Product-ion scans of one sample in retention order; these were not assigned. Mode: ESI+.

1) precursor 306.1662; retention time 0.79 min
TOP (50-100%) | 132.099 147.076 175.072 278.070
HIGH (15-50%) | 204.098 214.072 224.057 238.071 260.122 290.084

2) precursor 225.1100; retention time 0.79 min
TOP (50-100%) | 88.934 159.969 225.108
HIGH (15-50%) | 120.080 137.079 141.968 161.971 182.980 200.969 202.138

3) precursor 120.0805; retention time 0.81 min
TOP (50-100%) | 120.082
HIGH (15-50%) | 84.960
MID (4-15%) | 104.004

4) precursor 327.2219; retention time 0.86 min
TOP (50-100%) | 124.952 156.995 166.090 193.087 206.136 303.302
HIGH (15-50%) | 163.091 225.115 247.243 284.268

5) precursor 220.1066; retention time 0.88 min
TOP (50-100%) | 176.120 206.017
HIGH (15-50%) | 111.080 132.104 146.918 159.092 177.120 185.075 194.978 203.049

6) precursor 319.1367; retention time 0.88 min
TOP (50-100%) | 319.136
HIGH (15-50%) | 86.095 142.069 160.089 160.998 215.141 229.006 300.184 300.952 301.073

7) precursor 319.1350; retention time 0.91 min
TOP (50-100%) | 319.134
HIGH (15-50%) | 87.045 143.118 161.061 218.113 271.088 291.000 291.061

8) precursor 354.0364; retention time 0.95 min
TOP (50-100%) | 204.047 208.036 223.050 224.078 249.041 267.048 294.036 306.071 313.002 339.360

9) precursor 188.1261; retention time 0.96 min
TOP (50-100%) | 86.058 95.046 132.106 188.126
HIGH (15-50%) | 84.958 123.075 137.018 162.001 170.098 171.100

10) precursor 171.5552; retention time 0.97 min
TOP (50-100%) | 127.979 132.018 141.975 160.051
HIGH (15-50%) | 98.952 112.078 113.963 130.020 131.933 139.029

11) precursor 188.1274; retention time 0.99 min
TOP (50-100%) | 102.059 113.061 132.105 143.118 165.087 169.124
HIGH (15-50%) | 130.090 169.086 170.124 181.078

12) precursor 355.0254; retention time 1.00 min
TOP (50-100%) | 120.962 147.084 196.029 215.085 228.116 267.045 296.061 304.123 311.037 313.032

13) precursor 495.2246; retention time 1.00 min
TOP (50-100%) | 206.145 262.099 290.090 291.102 390.033 449.221 450.227
HIGH (15-50%) | 161.036 226.076 374.144

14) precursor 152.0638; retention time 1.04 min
TOP (50-100%) | 89.060 117.091 134.953 141.965 143.052
HIGH (15-50%) | 125.005 137.902
MID (4-15%) | 134.860

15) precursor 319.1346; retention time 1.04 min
TOP (50-100%) | 319.135
HIGH (15-50%) | 127.036 137.130 187.066 223.162 230.975 240.981 241.135 277.057 317.131

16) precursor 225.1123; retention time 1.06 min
TOP (50-100%) | 225.112
HIGH (15-50%) | 117.981 125.094 142.024 159.968 160.029 160.976 179.978 182.983 188.133

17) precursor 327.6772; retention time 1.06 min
TOP (50-100%) | 225.111
HIGH (15-50%) | 122.080 161.132 187.025 206.138 215.050 216.069 224.888 226.112 305.087

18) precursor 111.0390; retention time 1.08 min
TOP (50-100%) | 79.017 87.003 100.033
HIGH (15-50%) | 88.022 90.014 97.027 99.011

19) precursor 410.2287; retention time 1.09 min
TOP (50-100%) | 206.139
HIGH (15-50%) | 188.068 188.125 221.026 228.122
MID (4-15%) | 159.132 170.116 170.217 188.087 207.148

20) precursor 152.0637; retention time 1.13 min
TOP (50-100%) | 115.981 117.067 129.024 150.059
HIGH (15-50%) | 140.939 140.981

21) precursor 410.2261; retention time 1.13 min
TOP (50-100%) | 206.139
HIGH (15-50%) | 188.131 207.141
MID (4-15%) | 146.061 182.094 205.099 220.129 270.133 312.183 346.061

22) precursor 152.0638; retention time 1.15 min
TOP (50-100%) | 97.968 125.012 129.024 135.100 142.017 143.012 150.059 152.065

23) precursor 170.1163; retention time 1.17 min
TOP (50-100%) | 106.960 135.057 170.119
HIGH (15-50%) | 95.044 105.134 124.045 151.043 152.109 160.052

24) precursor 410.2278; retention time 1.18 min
TOP (50-100%) | 206.139 207.138
HIGH (15-50%) | 136.078 170.116 188.133 190.787 205.098 210.155 327.124 341.223

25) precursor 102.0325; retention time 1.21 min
TOP (50-100%) | 79.019
HIGH (15-50%) | 97.029

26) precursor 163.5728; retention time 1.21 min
TOP (50-100%) | 105.032 139.981 152.065 154.060 159.032
HIGH (15-50%) | 117.056 117.953 149.969 150.045 161.064

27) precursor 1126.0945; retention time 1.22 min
TOP (50-100%) | 205.099
HIGH (15-50%) | 159.089 188.067 189.083 228.117 631.043 677.992 718.061 851.035 970.074

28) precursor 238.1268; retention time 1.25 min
TOP (50-100%) | 203.095
HIGH (15-50%) | 101.059 111.044 129.057 163.072 166.085 194.049 203.150 205.065 218.983

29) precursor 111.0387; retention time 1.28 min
TOP (50-100%) | 99.011
HIGH (15-50%) | 87.005 96.010 97.029 100.029
MID (4-15%) | 86.927

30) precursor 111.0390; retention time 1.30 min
TOP (50-100%) | 77.998 87.005 96.010 97.026 99.007 100.013 100.035 105.012
HIGH (15-50%) | 101.029
MID (4-15%) | 104.101

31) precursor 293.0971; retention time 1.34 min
TOP (50-100%) | 160.059
HIGH (15-50%) | 132.064 133.067 134.070 162.069 201.056 202.084 235.178 248.125 276.895

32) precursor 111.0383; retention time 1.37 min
TOP (50-100%) | 96.010 99.014 111.039
HIGH (15-50%) | 87.001 88.020 97.031 105.012 108.018
MID (4-15%) | 97.983

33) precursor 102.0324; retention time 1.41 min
TOP (50-100%) | 88.022
HIGH (15-50%) | 79.019 97.023

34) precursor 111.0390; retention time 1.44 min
TOP (50-100%) | 87.001 87.023 98.011 99.012
HIGH (15-50%) | 82.020 97.027 98.936 111.041

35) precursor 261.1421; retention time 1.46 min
TOP (50-100%) | 111.082 132.103 197.147 198.113 217.137 244.170
HIGH (15-50%) | 144.992 209.150 225.213 255.030

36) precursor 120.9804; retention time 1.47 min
TOP (50-100%) | 82.872 84.959 88.020 102.057 102.970
HIGH (15-50%) | 96.943

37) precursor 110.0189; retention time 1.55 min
TOP (50-100%) | 87.004 96.007 100.033
HIGH (15-50%) | 99.018

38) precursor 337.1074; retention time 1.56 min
TOP (50-100%) | 110.075 296.034 319.156
HIGH (15-50%) | 179.080 212.099 251.046
MID (4-15%) | 86.004 261.001

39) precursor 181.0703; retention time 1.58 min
TOP (50-100%) | 159.967 165.093 181.072
HIGH (15-50%) | 102.969 118.937 131.974 139.962 141.953 153.954 159.996

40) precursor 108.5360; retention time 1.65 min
TOP (50-100%) | 87.003 96.010 98.017
MID (4-15%) | 91.056

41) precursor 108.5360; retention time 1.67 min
TOP (50-100%) | 87.005 90.952 96.006 97.027

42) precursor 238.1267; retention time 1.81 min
TOP (50-100%) | 203.091
HIGH (15-50%) | 85.072 95.085 101.061 129.054 129.074 133.084 138.989 163.081 207.025

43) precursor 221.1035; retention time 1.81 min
TOP (50-100%) | 203.090
HIGH (15-50%) | 90.984 93.053 111.049 129.054 130.052 157.095 170.067 190.966 204.087

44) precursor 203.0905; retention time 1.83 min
TOP (50-100%) | 101.057 188.068 203.090
HIGH (15-50%) | 111.042 156.030 163.937 167.109 178.974 181.949 185.110

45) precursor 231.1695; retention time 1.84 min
TOP (50-100%) | 94.074 111.064 231.167
HIGH (15-50%) | 132.099 197.113 197.149 205.031 208.978 210.062 213.194

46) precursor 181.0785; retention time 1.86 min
TOP (50-100%) | 97.972 113.961 116.983 137.023 156.139 157.971 159.967
HIGH (15-50%) | 94.959 126.982 139.959

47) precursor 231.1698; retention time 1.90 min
TOP (50-100%) | 231.170
HIGH (15-50%) | 91.007 95.095 97.069 132.102 155.105 181.062 212.131 213.154
MID (4-15%) | 185.915

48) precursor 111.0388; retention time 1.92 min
TOP (50-100%) | 88.023 97.029 109.039
MID (4-15%) | 87.008

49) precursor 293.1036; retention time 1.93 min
TOP (50-100%) | 107.076 132.066 159.092 160.065 160.083 201.192 247.119 252.102
HIGH (15-50%) | 189.050 272.878

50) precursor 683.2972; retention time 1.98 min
TOP (50-100%) | 110.075 280.140 683.287
HIGH (15-50%) | 198.108 207.120 223.124 320.290 400.984 508.252 542.073

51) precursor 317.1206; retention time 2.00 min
TOP (50-100%) | 317.121
HIGH (15-50%) | 89.060 105.030 123.077 149.058 170.114 218.995 219.104 242.877 251.878

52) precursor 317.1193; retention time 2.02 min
TOP (50-100%) | 317.119
HIGH (15-50%) | 86.096 134.040 216.119 268.153 299.292 301.028 303.250 307.136 315.074

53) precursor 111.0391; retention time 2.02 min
TOP (50-100%) | 78.996 88.022 97.033 99.013
HIGH (15-50%) | 87.001

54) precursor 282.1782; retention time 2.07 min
TOP (50-100%) | 141.050 187.025 210.031 223.106 252.064 254.285 260.087 267.126 282.174
HIGH (15-50%) | 129.067

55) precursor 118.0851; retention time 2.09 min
TOP (50-100%) | 118.085
HIGH (15-50%) | 80.825 98.952 99.945

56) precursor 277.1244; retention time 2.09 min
TOP (50-100%) | 104.073 116.035 133.070 134.047 162.041 163.043 188.075 201.051 225.142
HIGH (15-50%) | 173.137

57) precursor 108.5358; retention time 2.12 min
TOP (50-100%) | 98.511
HIGH (15-50%) | 87.006 97.518 100.943
MID (4-15%) | 99.421

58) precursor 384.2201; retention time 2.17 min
TOP (50-100%) | 367.194
HIGH (15-50%) | 125.081 138.063 153.094 155.070 203.105 247.018 255.125 279.150 369.194

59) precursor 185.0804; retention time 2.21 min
TOP (50-100%) | 185.077
HIGH (15-50%) | 85.067 99.961 116.003 125.054 126.106 153.057 155.058 166.082 168.100

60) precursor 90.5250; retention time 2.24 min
TOP (50-100%) | 79.016
HIGH (15-50%) | 88.020

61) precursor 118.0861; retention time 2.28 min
TOP (50-100%) | 118.087
MID (4-15%) | 99.945

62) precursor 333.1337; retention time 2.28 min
TOP (50-100%) | 149.060
HIGH (15-50%) | 84.085 137.061 150.086 167.070 201.122 252.121 311.047 331.139 333.131

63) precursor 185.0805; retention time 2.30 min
TOP (50-100%) | 185.077
HIGH (15-50%) | 84.958 99.039 110.035 125.056 141.031 149.089 153.055 167.105 167.981

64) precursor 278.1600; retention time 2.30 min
TOP (50-100%) | 87.045 188.126 189.132 207.146
HIGH (15-50%) | 149.022 163.044 169.088 191.073 239.044 263.106

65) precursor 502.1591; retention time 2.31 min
TOP (50-100%) | 502.162
HIGH (15-50%) | 109.068 124.043 138.063 159.092 195.095 212.061 215.045 301.097 425.962

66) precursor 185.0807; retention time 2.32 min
TOP (50-100%) | 185.079
HIGH (15-50%) | 120.089 123.079 153.052 154.065 155.068 167.108 169.088 170.059 180.998

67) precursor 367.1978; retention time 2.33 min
TOP (50-100%) | 137.058 167.068 367.195
HIGH (15-50%) | 99.041 131.072 168.053 189.091 209.084 239.069 243.090

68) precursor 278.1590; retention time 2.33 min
TOP (50-100%) | 86.093 146.006 156.075 188.117 211.049 223.026 225.124 253.002 261.130 268.066

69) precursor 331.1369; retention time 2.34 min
TOP (50-100%) | 331.136
MID (4-15%) | 86.098 137.058 149.060 167.069
LOW (0-4%) | 122.049 166.816 201.122 222.068 294.279

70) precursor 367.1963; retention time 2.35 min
TOP (50-100%) | 137.058 167.071
HIGH (15-50%) | 110.073 139.062 155.069 159.808 168.069 205.011 308.144 319.998

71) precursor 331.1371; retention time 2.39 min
TOP (50-100%) | 331.136
MID (4-15%) | 137.059 149.061
LOW (0-4%) | 130.070 139.973 151.094 209.136 211.072 259.907 290.035

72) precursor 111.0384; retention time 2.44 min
TOP (50-100%) | 82.023 87.002 96.010 99.016 108.018
HIGH (15-50%) | 99.991

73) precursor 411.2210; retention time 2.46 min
TOP (50-100%) | 411.224
HIGH (15-50%) | 89.060 99.047 187.090 199.097 372.198
MID (4-15%) | 87.044 155.071 195.120 350.067

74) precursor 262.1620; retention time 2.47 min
TOP (50-100%) | 167.101 243.117 245.139
HIGH (15-50%) | 102.097 139.076 187.093 188.106 231.126 243.140 245.184

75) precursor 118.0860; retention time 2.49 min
TOP (50-100%) | 118.085
MID (4-15%) | 105.534

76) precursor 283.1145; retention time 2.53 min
TOP (50-100%) | 283.115
HIGH (15-50%) | 163.071 247.125 260.054 265.180 267.083
MID (4-15%) | 166.065 241.024 277.081 281.132

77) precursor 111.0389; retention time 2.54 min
TOP (50-100%) | 87.005 88.020 96.008
HIGH (15-50%) | 103.949 107.964 108.104

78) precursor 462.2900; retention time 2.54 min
TOP (50-100%) | 217.116 265.144 266.140 445.267
HIGH (15-50%) | 129.056 133.081 248.150 298.162 310.672 333.207

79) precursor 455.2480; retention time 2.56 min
TOP (50-100%) | 455.242
MID (4-15%) | 161.107 163.040 182.088 248.140 343.117 382.139 411.237 413.237 453.191

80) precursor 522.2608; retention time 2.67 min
TOP (50-100%) | 522.260
HIGH (15-50%) | 211.094
MID (4-15%) | 133.052 231.915 289.081 303.083 357.177 421.849 502.268 518.934

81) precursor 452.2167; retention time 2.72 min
TOP (50-100%) | 452.218
HIGH (15-50%) | 156.077 406.215
MID (4-15%) | 107.050 155.071 164.065 263.118 352.817 362.203 437.182

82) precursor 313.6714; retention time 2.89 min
TOP (50-100%) | 89.058 133.083 149.060 208.102 211.073 230.114 305.159
HIGH (15-50%) | 237.124 292.120 295.164

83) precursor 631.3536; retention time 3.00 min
TOP (50-100%) | 631.355
HIGH (15-50%) | 89.059 99.043 133.086
MID (4-15%) | 111.042 155.070 173.085 199.094 367.195 629.308

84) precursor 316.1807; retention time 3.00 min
TOP (50-100%) | 89.059 133.086 166.091 175.096
HIGH (15-50%) | 177.110 188.102 197.114 219.119 239.146 307.174

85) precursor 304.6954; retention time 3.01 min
TOP (50-100%) | 89.059 133.086
HIGH (15-50%) | 102.066 107.068 155.102 158.121 177.110 221.136 243.152 296.183

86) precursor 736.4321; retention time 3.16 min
TOP (50-100%) | 736.432
HIGH (15-50%) | 719.399
MID (4-15%) | 89.056 133.085 155.071 177.110 287.144 349.173 720.411 721.406

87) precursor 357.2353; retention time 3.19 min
TOP (50-100%) | 340.206 340.710
HIGH (15-50%) | 89.057 124.083 133.084 155.098 199.122 227.182 341.206 348.724

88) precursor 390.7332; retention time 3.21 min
TOP (50-100%) | 89.060 133.085 382.218
HIGH (15-50%) | 211.169 219.124 241.140 261.140 263.151 285.168 382.723

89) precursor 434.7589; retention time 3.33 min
TOP (50-100%) | 89.059 133.085 177.110 426.247 426.751
HIGH (15-50%) | 139.049 181.048 221.133 263.146 287.154

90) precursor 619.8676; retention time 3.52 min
TOP (50-100%) | 89.058 133.086
HIGH (15-50%) | 131.073 145.047 177.110 283.174 331.178 611.359 611.861 619.865

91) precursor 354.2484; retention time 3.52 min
TOP (50-100%) | 354.250
HIGH (15-50%) | 89.062 103.073 129.090 147.101 174.117 211.040 285.109 319.153 338.226

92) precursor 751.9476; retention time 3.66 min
TOP (50-100%) | 133.085 177.112 751.946
HIGH (15-50%) | 89.057 111.043 175.102 239.149 256.175 283.175 367.199

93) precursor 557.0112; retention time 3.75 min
TOP (50-100%) | 89.058 133.084 177.112
HIGH (15-50%) | 131.069 140.068 195.126 239.156 327.205 546.335 552.984

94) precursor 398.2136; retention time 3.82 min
TOP (50-100%) | 398.212
HIGH (15-50%) | 111.078 159.115 181.084 195.064 210.107 268.158 287.127 293.679 379.242

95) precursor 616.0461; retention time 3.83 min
TOP (50-100%) | 89.059 133.085 155.071 177.115 181.041 481.268 604.690 610.372 613.366
HIGH (15-50%) | 388.241

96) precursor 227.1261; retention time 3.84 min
TOP (50-100%) | 227.125
HIGH (15-50%) | 108.086 131.076 136.122 145.102 151.113 175.110 181.116 192.993 224.105

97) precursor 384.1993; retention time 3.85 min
TOP (50-100%) | 216.098 369.131 382.203 384.201
HIGH (15-50%) | 135.117 155.110 197.085 239.124 333.113 351.214

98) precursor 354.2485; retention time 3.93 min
TOP (50-100%) | 103.076 147.101 354.247
HIGH (15-50%) | 148.108 156.082 192.132 213.107 306.192 349.216 352.208

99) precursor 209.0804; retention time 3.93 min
TOP (50-100%) | 181.090
HIGH (15-50%) | 107.040 109.099 115.078 123.081 134.037 144.002 149.057 153.094 177.062

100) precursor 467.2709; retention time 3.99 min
TOP (50-100%) | 467.271
HIGH (15-50%) | 131.083 133.091 188.100 219.165 243.143 253.078 255.112 447.193 465.243

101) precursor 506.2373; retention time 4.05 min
TOP (50-100%) | 309.149
HIGH (15-50%) | 143.102 174.075 187.079 199.120 235.071 310.155 471.200 475.244 504.258

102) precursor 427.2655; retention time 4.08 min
TOP (50-100%) | 427.262
HIGH (15-50%) | 89.058 189.042 211.116 301.093 328.128 392.290 409.266 410.248 425.728

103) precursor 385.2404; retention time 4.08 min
TOP (50-100%) | 103.076 133.086 175.115 206.128 351.217 351.256 369.265 383.206
HIGH (15-50%) | 323.167 369.195

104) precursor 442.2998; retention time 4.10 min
TOP (50-100%) | 442.297
HIGH (15-50%) | 85.074 115.080 135.045 147.120 165.057 181.124 341.212 347.209 369.194

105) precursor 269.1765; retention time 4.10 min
TOP (50-100%) | 95.087 107.088 118.054 121.100 159.122 189.130
HIGH (15-50%) | 93.064 105.049 161.129 165.085

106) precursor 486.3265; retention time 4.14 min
TOP (50-100%) | 325.140 486.331
HIGH (15-50%) | 100.055 103.076 139.109 208.108 229.077 307.174 472.967 484.290

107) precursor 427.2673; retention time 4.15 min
TOP (50-100%) | 107.087 127.103 179.067 183.101 188.040 287.097 375.248 398.738 410.119 427.267

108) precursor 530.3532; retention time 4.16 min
TOP (50-100%) | 530.354
HIGH (15-50%) | 103.072 147.099
MID (4-15%) | 169.106 274.137 302.046 303.153 401.128 414.180 512.758

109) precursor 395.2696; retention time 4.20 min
TOP (50-100%) | 118.085
HIGH (15-50%) | 109.064 125.094 135.112 232.164 257.075 267.165 359.205 373.188 393.266

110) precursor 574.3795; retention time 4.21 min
TOP (50-100%) | 574.380
HIGH (15-50%) | 87.045 103.077 147.100 155.100 163.111 469.768 513.315 559.253 559.361

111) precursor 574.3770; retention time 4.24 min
TOP (50-100%) | 574.381
HIGH (15-50%) | 103.059 105.079 117.069 177.109 267.200 466.276 497.283 557.340 559.328

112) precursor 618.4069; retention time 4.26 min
TOP (50-100%) | 618.401
HIGH (15-50%) | 190.977 199.130 233.094 350.123 363.187 372.981 436.775 479.783 597.334

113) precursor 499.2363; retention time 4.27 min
TOP (50-100%) | 261.111
HIGH (15-50%) | 81.926 89.059 95.083 133.091 174.119 211.101 283.149 444.315 497.288

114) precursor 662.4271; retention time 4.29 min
TOP (50-100%) | 103.078 662.429
HIGH (15-50%) | 83.870 102.065 127.038 150.135 230.160 295.225 605.040 657.431

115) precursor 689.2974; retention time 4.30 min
TOP (50-100%) | 689.297
MID (4-15%) | 133.087 191.103 231.138 303.797 427.132 460.837 480.306 645.093 664.233

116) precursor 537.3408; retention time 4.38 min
TOP (50-100%) | 247.133 478.286 481.373 535.280 535.318 537.337
HIGH (15-50%) | 131.049 217.093 378.294 395.233

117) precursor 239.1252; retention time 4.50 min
TOP (50-100%) | 97.102 136.115 150.135 151.072 165.085 178.145 195.120 217.087
HIGH (15-50%) | 193.200 221.104

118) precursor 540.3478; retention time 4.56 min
TOP (50-100%) | 327.264 540.349
HIGH (15-50%) | 133.061 137.058 140.070 197.124 283.189 424.486 525.293 526.994

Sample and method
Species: Homo sapiens
Instrument: maXis
Study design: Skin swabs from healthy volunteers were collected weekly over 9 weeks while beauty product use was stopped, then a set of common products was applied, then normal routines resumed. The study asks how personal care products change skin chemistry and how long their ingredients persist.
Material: skin swab, Face
Method: C18 positive ESI, maXis Q-TOF
Treatment: personal products resumed
Clinical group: healthy
Time: week 9
Study: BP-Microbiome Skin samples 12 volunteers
